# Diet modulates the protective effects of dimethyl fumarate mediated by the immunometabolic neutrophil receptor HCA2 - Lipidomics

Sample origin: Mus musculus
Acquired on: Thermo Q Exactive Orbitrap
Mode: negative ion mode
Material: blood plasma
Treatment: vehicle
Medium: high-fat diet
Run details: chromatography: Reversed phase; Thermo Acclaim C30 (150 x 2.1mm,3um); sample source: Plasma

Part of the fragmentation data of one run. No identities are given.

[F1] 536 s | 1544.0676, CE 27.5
data = [(255.233, 100), (327.233, 98), (283.243, 52), (891.803, 38), (506.706, 37), (709.887, 34), (203.962, 34), (119.042, 32), (115.852, 25)]

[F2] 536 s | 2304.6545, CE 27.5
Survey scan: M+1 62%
data = [(288.293, 100), (740.549, 57), (241.218, 24), (1123.768, 11), (289.296, 11), (943.020, 11), (852.902, 11), (451.249, 9), (591.605, 9), (325.544, 8), (300.525, 8), (172.317, 7), (185.626, 6), (167.883, 6)]

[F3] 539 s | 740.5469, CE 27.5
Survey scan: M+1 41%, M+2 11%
data = [(288.293, 100), (241.218, 32), (740.547, 10), (152.997, 7), (91.973, 3), (469.257, 3), (377.210, 3), (171.008, 2), (287.286, 1), (451.248, 1), (91.979, 1), (498.323, 1)]

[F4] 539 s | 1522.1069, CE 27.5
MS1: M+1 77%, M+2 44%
data = [(288.292, 100), (740.550, 38), (241.218, 34), (469.258, 7), (587.693, 7), (287.285, 6), (125.545, 5), (131.124, 5), (293.207, 5), (123.348, 5)]

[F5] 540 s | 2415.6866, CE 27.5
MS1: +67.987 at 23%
data = [(303.233, 100), (766.538, 33), (255.233, 23), (281.249, 16), (792.549, 16), (304.237, 10), (480.312, 7), (767.544, 5), (259.244, 5), (303.267, 5), (2312.934, 5), (1240.582, 4), (1307.414, 3), (445.288, 3)]

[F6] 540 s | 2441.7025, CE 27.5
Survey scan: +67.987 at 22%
data = [(303.233, 100), (792.557, 35), (281.248, 26), (766.536, 16), (255.233, 12), (304.237, 9), (506.327, 6), (793.564, 5), (259.242, 4), (360.225, 4), (1090.640, 4), (480.306, 4), (266.347, 3), (290.520, 3)]

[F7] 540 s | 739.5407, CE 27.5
data = [(287.286, 100), (241.218, 33), (91.975, 11), (152.997, 8), (739.544, 6), (451.242, 3), (554.893, 3), (471.781, 3), (89.924, 2), (401.071, 2), (402.652, 2), (343.931, 2), (238.303, 2), (110.914, 2)]

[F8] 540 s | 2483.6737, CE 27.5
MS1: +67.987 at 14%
data = [(303.232, 100), (1685.950, 60), (2362.121, 60), (942.251, 60), (716.794, 58), (2161.284, 57), (350.924, 39), (317.829, 38), (372.028, 37), (359.904, 36), (331.318, 34)]

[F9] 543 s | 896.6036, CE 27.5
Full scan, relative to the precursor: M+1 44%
data = [(89.025, 100), (91.973, 28), (91.978, 27), (303.231, 26), (112.987, 22), (247.138, 17), (381.726, 13), (205.017, 13), (86.076, 12), (62.902, 11)]

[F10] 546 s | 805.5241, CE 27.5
data = [(280.236, 100), (279.233, 73), (281.239, 58), (256.237, 33), (255.233, 28), (257.240, 17), (282.242, 17), (745.549, 10), (168.044, 5), (258.242, 5), (91.975, 4), (224.070, 4), (481.317, 3), (483.320, 3)]

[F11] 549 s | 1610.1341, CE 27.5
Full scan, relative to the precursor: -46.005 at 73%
data = [(303.233, 100), (279.233, 97), (255.233, 32), (742.539, 31), (281.248, 27), (792.558, 22), (506.328, 10), (480.309, 9), (303.267, 6), (259.244, 6), (168.045, 5), (791.617, 4), (957.619, 4), (224.070, 4)]

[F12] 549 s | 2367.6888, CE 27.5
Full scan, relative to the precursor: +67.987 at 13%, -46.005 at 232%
data = [(279.233, 100), (303.234, 48), (742.541, 42), (255.234, 26), (281.248, 25), (792.558, 21), (480.309, 13), (793.553, 13), (743.550, 10), (280.236, 9), (439.781, 7), (302.444, 7), (386.871, 7), (304.233, 6)]

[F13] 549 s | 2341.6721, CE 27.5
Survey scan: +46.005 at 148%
data = [(279.233, 100), (742.543, 79), (255.233, 45), (303.235, 45), (1916.466, 26), (333.266, 21), (437.301, 20), (396.329, 18), (168.000, 18), (189.573, 16), (169.756, 14)]

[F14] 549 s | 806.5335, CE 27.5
data = [(280.236, 100), (281.240, 87), (279.233, 77), (255.234, 55), (282.242, 34), (329.249, 33), (256.237, 33), (91.975, 23), (257.240, 23), (327.233, 12), (283.245, 12), (285.259, 11), (258.242, 9), (328.237, 8)]

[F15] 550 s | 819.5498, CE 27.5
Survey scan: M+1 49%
data = [(61.988, 100), (279.233, 18), (280.236, 11), (618.226, 7), (693.962, 7), (91.973, 7), (181.186, 6), (281.238, 5), (63.898, 5)]

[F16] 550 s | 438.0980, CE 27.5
data = [(91.975, 100), (144.845, 36), (113.989, 34), (99.941, 31)]

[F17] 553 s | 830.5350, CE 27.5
data = [(279.233, 100), (280.237, 88), (281.245, 53), (282.252, 41), (283.256, 18), (327.233, 13), (770.565, 8), (91.978, 7), (168.044, 6), (91.972, 6), (507.331, 4), (224.070, 3), (508.333, 3), (520.303, 3)]

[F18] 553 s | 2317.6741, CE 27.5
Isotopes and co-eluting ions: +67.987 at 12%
data = [(279.233, 100), (742.540, 50), (255.233, 32), (743.544, 11), (280.236, 8), (480.310, 7), (168.044, 2), (224.070, 2), (256.237, 2), (742.405, 2), (462.300, 1), (255.206, 1), (922.397, 1), (1796.307, 1)]

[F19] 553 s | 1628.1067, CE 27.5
data = [(112.987, 100), (279.233, 50), (1157.824, 17), (1330.583, 17), (327.126, 12), (516.381, 12), (257.969, 10), (249.614, 10), (184.720, 10), (230.665, 9), (114.212, 7)]

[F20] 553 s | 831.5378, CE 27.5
data = [(280.236, 100), (279.234, 75), (281.242, 70), (282.253, 51), (91.976, 49), (283.257, 20), (328.237, 13), (327.233, 13), (771.569, 8), (284.249, 5), (507.329, 5), (286.014, 4), (448.375, 4), (466.912, 4)]

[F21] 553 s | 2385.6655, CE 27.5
data = [(279.233, 100), (255.233, 38), (742.538, 34), (1539.010, 32), (946.382, 30), (360.409, 22), (243.295, 20), (173.091, 18)]

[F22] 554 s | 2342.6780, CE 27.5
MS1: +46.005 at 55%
data = [(279.232, 100), (742.539, 55), (255.234, 40), (303.233, 38), (1325.066, 28), (396.058, 19), (276.879, 18), (202.824, 15), (211.047, 15), (171.546, 14)]

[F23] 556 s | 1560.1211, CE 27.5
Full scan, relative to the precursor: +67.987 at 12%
data = [(279.233, 100), (742.540, 39), (255.233, 33), (480.310, 7), (168.044, 2), (224.070, 1), (486.299, 1)]

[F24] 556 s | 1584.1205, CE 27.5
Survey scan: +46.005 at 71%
data = [(279.233, 100), (303.234, 87), (255.234, 75), (742.543, 36), (766.540, 23), (1453.383, 20), (789.914, 17), (650.598, 13), (218.441, 9), (216.758, 9), (142.037, 9), (110.002, 8)]

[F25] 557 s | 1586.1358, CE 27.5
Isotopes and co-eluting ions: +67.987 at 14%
data = [(279.233, 100), (281.249, 21), (768.557, 18), (742.541, 17), (255.233, 17), (480.310, 3), (506.325, 3), (168.043, 2), (224.070, 2)]

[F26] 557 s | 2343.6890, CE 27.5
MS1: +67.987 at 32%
data = [(279.233, 100), (742.542, 29), (255.233, 20), (281.249, 14), (768.554, 13), (280.236, 8), (743.545, 7), (2253.023, 3), (769.566, 3), (1589.800, 3), (480.310, 3), (1830.297, 3), (986.807, 3), (1151.413, 2)]

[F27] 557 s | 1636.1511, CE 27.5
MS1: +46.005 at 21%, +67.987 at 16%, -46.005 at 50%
data = [(279.233, 100), (303.233, 91), (281.249, 33), (742.542, 23), (1568.328, 20), (622.456, 17), (489.610, 16), (1134.853, 15), (255.234, 14), (501.432, 13), (307.266, 13), (275.691, 11), (232.148, 10), (255.027, 10)]

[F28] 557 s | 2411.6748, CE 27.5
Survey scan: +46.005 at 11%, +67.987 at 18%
data = [(279.234, 100), (837.074, 40), (833.011, 39), (265.253, 33), (365.816, 29), (196.846, 29), (260.660, 29), (246.627, 27), (246.535, 25), (203.019, 23), (178.229, 23), (181.878, 23), (177.148, 21)]

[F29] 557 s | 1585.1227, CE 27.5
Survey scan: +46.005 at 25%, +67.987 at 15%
data = [(279.233, 100), (255.234, 63), (303.233, 57), (766.538, 29), (280.237, 27), (743.548, 23), (640.088, 22), (304.237, 19), (732.319, 18), (688.263, 17), (357.685, 15), (157.169, 14), (223.865, 13), (149.846, 13)]

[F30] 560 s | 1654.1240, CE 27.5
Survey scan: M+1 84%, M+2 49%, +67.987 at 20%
data = [(279.234, 100), (1257.479, 51), (792.582, 36), (410.779, 36), (315.630, 34), (678.438, 32), (227.907, 32), (118.811, 19)]

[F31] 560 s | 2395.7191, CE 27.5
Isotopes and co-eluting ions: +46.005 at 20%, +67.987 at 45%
data = [(279.233, 100), (281.248, 42), (768.549, 34), (769.555, 12), (280.236, 11), (2048.236, 11), (1759.276, 11), (2122.069, 10), (1262.715, 10), (400.294, 7), (258.581, 7), (173.119, 6), (181.865, 5)]

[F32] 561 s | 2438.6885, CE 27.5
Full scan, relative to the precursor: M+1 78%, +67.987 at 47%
data = [(279.233, 100), (768.564, 37), (961.811, 35), (1033.291, 34), (1414.716, 34), (869.673, 32), (607.219, 30), (198.712, 23), (283.064, 23), (173.033, 21), (200.400, 21), (181.284, 20), (206.040, 19)]

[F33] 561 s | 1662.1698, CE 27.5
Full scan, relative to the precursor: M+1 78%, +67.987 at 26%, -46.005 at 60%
data = [(279.233, 100), (303.234, 53), (307.264, 53), (953.136, 31), (495.169, 30), (225.267, 26), (205.553, 23), (225.154, 19), (182.188, 19), (180.809, 19), (118.705, 15)]

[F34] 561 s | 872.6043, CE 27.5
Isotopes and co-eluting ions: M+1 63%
data = [(89.025, 100), (112.987, 38), (279.234, 25), (91.978, 21), (91.972, 12), (432.883, 9), (414.885, 9), (698.169, 9), (94.931, 8), (648.478, 8), (89.059, 7)]

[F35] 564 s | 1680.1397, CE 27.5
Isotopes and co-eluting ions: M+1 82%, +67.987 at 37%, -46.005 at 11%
data = [(279.234, 100), (620.496, 84), (836.913, 81), (895.054, 79), (464.661, 73), (324.101, 70), (402.892, 64), (286.589, 58), (306.551, 58), (193.237, 53), (172.098, 46), (139.697, 44)]

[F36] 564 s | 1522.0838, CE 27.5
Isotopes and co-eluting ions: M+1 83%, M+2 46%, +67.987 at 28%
data = [(303.233, 100), (281.249, 32), (255.234, 13), (764.518, 11), (382.368, 7), (546.050, 6), (271.829, 6), (200.043, 6), (691.494, 6), (214.798, 6), (217.671, 6), (157.280, 5), (128.632, 5), (411.129, 5)]

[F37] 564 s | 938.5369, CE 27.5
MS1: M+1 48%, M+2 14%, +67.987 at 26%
data = [(112.987, 100), (91.974, 81), (678.635, 10), (95.071, 9), (81.939, 8), (68.993, 7)]

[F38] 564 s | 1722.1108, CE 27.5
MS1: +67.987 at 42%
data = [(783.582, 100), (691.489, 97), (906.515, 92), (353.795, 89), (377.670, 87), (272.382, 81), (422.105, 80), (369.804, 77), (350.734, 77), (160.602, 62), (190.039, 56)]

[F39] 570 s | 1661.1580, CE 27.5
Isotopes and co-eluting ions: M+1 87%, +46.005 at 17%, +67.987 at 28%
data = [(329.249, 100), (255.233, 60), (792.563, 29), (285.260, 26), (330.253, 23), (793.562, 20), (480.314, 16), (303.235, 13), (256.236, 11), (361.512, 10), (233.114, 8), (133.361, 5)]

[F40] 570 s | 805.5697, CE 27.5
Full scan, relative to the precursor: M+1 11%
data = [(280.236, 100), (279.233, 63), (281.239, 50), (256.238, 48), (91.978, 37), (255.233, 36), (91.972, 31), (288.293, 23), (257.240, 19), (147.970, 16), (282.243, 16), (668.198, 16), (227.177, 14), (521.143, 14)]

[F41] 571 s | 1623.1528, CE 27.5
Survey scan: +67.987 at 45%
data = [(112.986, 100), (1025.494, 87), (519.848, 74), (279.234, 73), (329.200, 65), (198.803, 55), (192.074, 52), (194.216, 52), (232.561, 52)]

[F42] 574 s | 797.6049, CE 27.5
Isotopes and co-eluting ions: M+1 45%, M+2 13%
data = [(288.293, 100), (241.218, 32), (737.582, 5), (466.295, 5), (168.044, 2), (224.070, 2), (287.287, 1)]

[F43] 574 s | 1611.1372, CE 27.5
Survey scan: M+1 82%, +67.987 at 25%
data = [(279.233, 100), (255.233, 77), (329.249, 73), (793.555, 37), (742.540, 35), (330.252, 31), (428.213, 21), (725.203, 20), (210.262, 17), (255.985, 17), (205.439, 15), (170.050, 14), (175.111, 13), (125.151, 12)]

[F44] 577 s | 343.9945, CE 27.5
data = [(91.978, 100), (300.005, 77), (343.993, 32), (227.986, 32), (256.015, 31), (246.869, 27), (254.017, 24)]

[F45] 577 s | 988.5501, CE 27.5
data = [(91.975, 100), (112.988, 84), (329.174, 27), (164.216, 25), (127.067, 24)]

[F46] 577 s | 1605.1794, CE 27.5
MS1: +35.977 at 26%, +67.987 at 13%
data = [(288.293, 100), (329.249, 76), (255.233, 39), (737.585, 32), (241.218, 27), (792.560, 27), (285.259, 15), (480.311, 12), (287.285, 6), (972.752, 5), (231.213, 5), (718.343, 5), (466.293, 4), (224.071, 4)]

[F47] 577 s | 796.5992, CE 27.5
data = [(287.287, 100), (241.218, 31), (91.972, 6), (736.577, 5), (91.979, 4), (466.293, 4), (168.044, 3), (287.254, 2), (509.092, 1), (224.069, 1), (78.960, 1)]

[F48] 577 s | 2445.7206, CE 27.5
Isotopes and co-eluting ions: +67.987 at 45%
data = [(885.549, 100), (283.264, 24), (886.560, 21), (303.234, 21), (241.012, 19), (419.257, 13), (581.312, 12), (329.249, 5), (223.002, 5), (741.217, 5), (375.194, 4), (445.406, 4), (422.180, 4), (305.251, 4)]

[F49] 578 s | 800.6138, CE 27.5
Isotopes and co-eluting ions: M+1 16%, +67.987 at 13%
data = [(289.296, 100), (288.293, 80), (290.299, 69), (91.977, 47), (241.218, 37), (242.222, 37), (243.224, 23), (291.301, 12), (740.591, 9), (298.195, 8), (253.883, 8), (596.372, 7), (641.841, 7), (273.156, 7)]

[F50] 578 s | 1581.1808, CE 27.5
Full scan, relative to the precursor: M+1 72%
data = [(288.293, 100), (305.248, 78), (768.552, 45), (737.578, 44), (241.217, 31), (255.233, 28), (279.232, 23), (878.520, 20), (669.181, 19), (619.639, 16), (405.258, 15), (350.976, 14), (221.912, 14), (285.930, 13)]

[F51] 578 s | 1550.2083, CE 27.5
data = [(288.293, 100), (241.218, 42), (289.296, 24), (737.581, 22), (441.996, 14), (422.419, 14), (264.242, 10), (163.859, 8), (144.215, 8), (147.358, 8)]

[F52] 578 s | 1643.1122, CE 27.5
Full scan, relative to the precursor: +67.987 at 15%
data = [(885.553, 100), (886.554, 81), (303.234, 49), (283.263, 46), (241.013, 33), (727.718, 25), (1305.933, 24), (419.256, 24), (1461.189, 23), (420.261, 21), (542.867, 20), (422.466, 19), (224.204, 19), (211.910, 17)]

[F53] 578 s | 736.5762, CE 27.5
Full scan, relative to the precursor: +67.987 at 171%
data = [(287.286, 100), (241.217, 31), (91.978, 30), (91.972, 22), (412.358, 6), (241.287, 6), (89.019, 6), (515.026, 6), (215.035, 6), (220.138, 5), (55.017, 4)]

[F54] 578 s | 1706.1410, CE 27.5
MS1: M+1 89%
data = [(885.548, 100), (303.235, 19), (283.264, 19), (419.258, 17), (1509.239, 15), (468.488, 14), (506.848, 13), (249.743, 11), (241.012, 11), (194.381, 11), (279.285, 10), (137.229, 9), (125.087, 9), (182.869, 8)]

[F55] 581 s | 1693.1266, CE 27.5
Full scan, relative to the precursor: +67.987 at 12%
data = [(885.551, 100), (283.264, 29), (303.233, 27), (241.012, 23), (419.257, 15), (581.310, 14), (223.002, 6), (152.997, 6), (599.324, 4), (297.038, 4), (601.276, 3), (259.024, 2), (439.226, 2), (259.242, 2)]

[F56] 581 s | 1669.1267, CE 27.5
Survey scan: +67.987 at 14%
data = [(885.552, 100), (283.264, 29), (303.232, 27), (241.012, 24), (419.256, 16), (581.311, 14), (223.003, 6), (1483.811, 5), (910.720, 4), (726.612, 4), (297.037, 4), (599.325, 4), (436.182, 4), (521.053, 3)]

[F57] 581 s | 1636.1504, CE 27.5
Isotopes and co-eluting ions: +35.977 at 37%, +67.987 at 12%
data = [(305.249, 100), (329.249, 91), (255.233, 82), (792.560, 42), (768.555, 34), (279.234, 28), (480.310, 20), (281.249, 17), (446.120, 13), (506.328, 13), (658.536, 12), (437.580, 12), (450.361, 11), (281.167, 11)]

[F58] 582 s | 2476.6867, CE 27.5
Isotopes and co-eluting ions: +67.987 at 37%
data = [(885.548, 100), (886.552, 33), (283.265, 32), (303.233, 27), (241.013, 26), (1954.249, 15), (419.258, 15), (1248.835, 13), (647.581, 12), (322.747, 12), (371.306, 11), (403.042, 10), (187.397, 10), (181.089, 9)]

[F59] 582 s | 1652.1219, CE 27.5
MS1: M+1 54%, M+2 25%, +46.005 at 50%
data = [(885.548, 100), (886.549, 90), (241.013, 57), (303.234, 37), (283.263, 34), (525.555, 24), (489.545, 23), (637.678, 22), (1115.733, 22), (558.024, 22), (304.237, 22), (187.275, 19), (228.125, 18), (250.735, 17)]

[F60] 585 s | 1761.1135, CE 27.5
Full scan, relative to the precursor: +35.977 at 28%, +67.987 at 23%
data = [(885.551, 100), (886.554, 55), (283.266, 42), (303.234, 34), (241.013, 29), (419.260, 14), (1459.885, 13), (1626.705, 12), (1107.652, 12), (581.316, 11), (1251.467, 10), (1346.839, 10), (1132.235, 10), (297.038, 9)]
